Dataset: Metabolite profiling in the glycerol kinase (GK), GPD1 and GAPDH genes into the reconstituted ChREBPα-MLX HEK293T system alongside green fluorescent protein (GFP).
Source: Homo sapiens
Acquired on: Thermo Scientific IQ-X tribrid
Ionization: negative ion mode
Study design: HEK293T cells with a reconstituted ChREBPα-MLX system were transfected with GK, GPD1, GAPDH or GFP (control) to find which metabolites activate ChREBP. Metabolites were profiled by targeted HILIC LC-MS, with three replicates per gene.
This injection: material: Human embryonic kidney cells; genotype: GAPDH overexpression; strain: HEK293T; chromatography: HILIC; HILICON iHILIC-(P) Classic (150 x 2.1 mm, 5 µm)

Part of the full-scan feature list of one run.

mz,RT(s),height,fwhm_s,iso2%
276.109,367,4.0e4,7,-
245.114,369,1.6e5,6,-
293.010,369,1.4e5,6,-
302.105,369,1.1e5,9,-
246.044,369,8.2e4,7,-
136.863,369,7.9e4,15,-
169.834,369,7.5e4,7,-
188.075,369,6.9e4,12,-
338.082,369,6.8e4,9,-
215.055,369,6.5e4,12,-
167.837,369,5.2e4,7,-
295.007,369,4.7e4,6,-
274.999,369,4.5e4,6,-
130.957,369,3.7e4,15,-
106.041,369,3.4e4,6,-
239.023,369,3.1e4,7,-
256.989,369,3.0e4,6,-
282.084,369,3.0e4,10,-
174.023,369,2.9e4,6,-
301.109,369,2.8e4,9,-
221.012,369,2.7e4,6,-
87.045,369,2.6e4,15,-
156.066,369,2.5e4,13,-
202.083,369,2.4e4,9,-
327.181,369,2.4e4,20,-
131.071,369,2.1e4,9,-
433.194,369,1.9e4,7,-
147.066,369,1.9e4,12,-
217.071,369,1.8e4,13,-
144.085,369,1.6e4,13,-
231.087,369,1.6e4,18,-
114.379,369,1.6e4,6,-
279.039,369,1.5e4,22,-
113.734,369,1.3e4,6,-
134.865,370,1.9e5,13,-
116.035,370,1.6e5,25,-
126.031,370,1.6e5,13,-
126.905,370,1.5e5,13,-
215.023,370,1.3e5,12,-
337.095,370,1.1e5,6,-
74.025,370,1.1e5,13,-
88.004,370,1.1e5,12,-
178.051,370,1.0e5,25,-
85.004,370,1.0e5,7,-
170.833,370,9.8e4,10,-
136.892,370,9.8e4,13,-
164.012,370,8.5e4,12,-
290.099,370,8.2e4,9,-
273.109,370,8.1e4,7,-
147.030,370,7.4e4,13,-
227.104,370,7.2e4,9,-
127.015,370,6.6e4,13,-
172.830,370,6.6e4,9,-
209.976,370,5.9e4,10,-
168.836,370,5.8e4,10,-
96.973,370,5.5e4,13,-
112.040,370,5.3e4,10,-
207.979,370,5.3e4,10,-
205.083,370,4.8e4,9,-
189.077,370,4.6e4,12,-
150.033,370,4.2e4,10,-
135.895,370,3.7e4,12,-
292.032,370,3.6e4,7,-
80.965,370,3.4e4,13,-
128.072,370,3.3e4,15,-
318.061,370,3.3e4,7,-
230.078,370,3.2e4,6,-
340.079,370,3.2e4,6,-
148.044,370,3.1e4,12,-
170.997,370,2.9e4,22,-
102.056,370,2.8e4,13,-
86.025,370,2.7e4,12,-
422.178,370,2.3e4,10,-
336.098,370,2.2e4,7,-
261.098,370,2.2e4,7,-
308.186,370,1.7e4,10,-
145.025,370,1.7e4,13,-
138.020,370,1.6e4,15,-
139.897,370,1.6e4,9,-
129.032,370,1.5e4,30,-
140.072,370,1.5e4,16,-
247.082,370,1.5e4,18,-
202.108,370,1.4e4,4,-
83.014,370,1.4e4,10,-
164.035,370,1.4e4,15,-
198.077,370,1.4e4,6,-
275.113,370,1.3e4,10,-
186.077,370,1.2e4,18,-
125.024,372,5.0e4,13,-
204.088,372,4.2e4,7,-
217.020,372,4.2e4,10,-
197.093,373,1.7e5,10,-
231.081,373,1.6e5,7,-
110.097,373,1.6e5,12,-
103.999,373,1.6e5,9,-
212.023,373,1.3e5,9,-
109.077,373,1.3e5,9,-
193.013,373,1.1e5,7,-
126.998,373,1.0e5,12,-
209.067,373,1.0e5,7,-
259.130,373,9.6e4,10,-
317.099,373,8.4e4,7,-
158.082,373,7.8e4,18,-
217.017,373,6.0e4,10,-
153.067,373,5.9e4,7,-
196.028,373,4.8e4,6,-
195.010,373,4.7e4,6,-
311.047,373,4.0e4,7,-
217.108,373,3.8e4,9,-
246.109,373,3.6e4,10,-
240.088,373,3.6e4,7,-
397.116,373,3.1e4,6,-
95.014,373,3.1e4,9,-
99.045,373,3.1e4,12,-
158.034,373,2.4e4,7,-
700.189,373,2.2e4,10,-
197.022,373,2.2e4,9,-
174.829,373,2.1e4,12,-
154.975,373,2.0e4,10,-
355.097,373,1.9e4,13,-
83.025,373,1.8e4,13,-
263.113,373,1.7e4,12,-
137.892,373,1.5e4,13,-
217.046,373,1.4e4,10,-
241.029,373,1.4e4,12,-
88.803,373,1.3e4,15,-
378.152,373,1.3e4,9,-
196.843,373,1.2e4,15,-
110.899,375,1.5e5,12,-
129.056,375,1.5e5,16,-
283.030,375,1.3e5,13,-
312.999,375,1.3e5,7,-
247.040,375,1.2e5,9,-
162.982,375,1.1e5,25,-
118.992,375,1.0e5,18,-
114.031,375,8.7e4,7,-
76.970,375,6.9e4,12,-
128.040,375,6.6e4,15,-
290.775,375,6.1e4,15,-
72.943,375,6.0e4,16,-
282.033,375,5.9e4,7,-
85.029,375,5.7e4,12,-
319.006,375,5.5e4,12,-
205.052,375,5.0e4,9,-
144.066,375,4.5e4,13,-
361.007,375,4.5e4,10,-
73.029,375,4.0e4,12,-
262.061,375,3.9e4,12,-
191.020,375,3.7e4,16,-
114.902,375,3.6e4,13,-
156.030,375,3.2e4,13,-
302.066,375,3.1e4,36,-
140.010,375,2.7e4,7,-
99.926,375,2.7e4,13,-
84.009,375,2.6e4,12,-
112.015,375,2.6e4,12,-
104.035,375,2.4e4,13,-
103.015,375,2.4e4,13,-
320.110,375,2.3e4,4,-
192.066,375,2.2e4,24,-
243.087,375,2.2e4,13,-
215.869,375,2.2e4,10,-
166.009,375,2.2e4,21,-
127.051,375,2.1e4,13,-
122.025,375,2.0e4,10,-
314.995,375,1.9e4,6,-
138.860,375,1.8e4,12,-
168.989,375,1.8e4,10,-
321.003,375,1.8e4,7,-
262.075,375,1.8e4,10,-
214.201,375,1.7e4,10,-
100.004,375,1.7e4,12,-
229.072,375,1.7e4,16,-
191.056,375,1.6e4,7,-
89.247,375,1.6e4,12,-
128.010,375,1.3e4,18,-
187.042,375,1.2e4,12,-
142.026,375,1.2e4,9,-
171.077,376,1.0e5,9,-
88.040,376,8.0e4,13,-
84.045,376,7.0e4,7,-
130.889,376,6.9e4,12,32
128.892,376,6.1e4,10,-
72.993,376,3.7e4,13,-
107.035,376,3.5e4,12,-
362.103,376,1.9e4,6,-
103.023,376,1.7e4,16,-
153.030,376,1.4e4,25,-
126.056,376,1.3e4,13,-
145.062,377,1.3e5,10,-
132.030,377,7.5e4,9,-
278.056,377,6.7e4,6,-
228.099,377,6.6e4,7,-
239.004,377,5.9e4,7,-
132.946,377,4.3e4,15,-
114.020,377,4.1e4,10,-
142.973,377,3.2e4,13,-
140.976,377,3.2e4,12,-
291.066,377,2.4e4,14,-
302.135,377,2.1e4,7,-
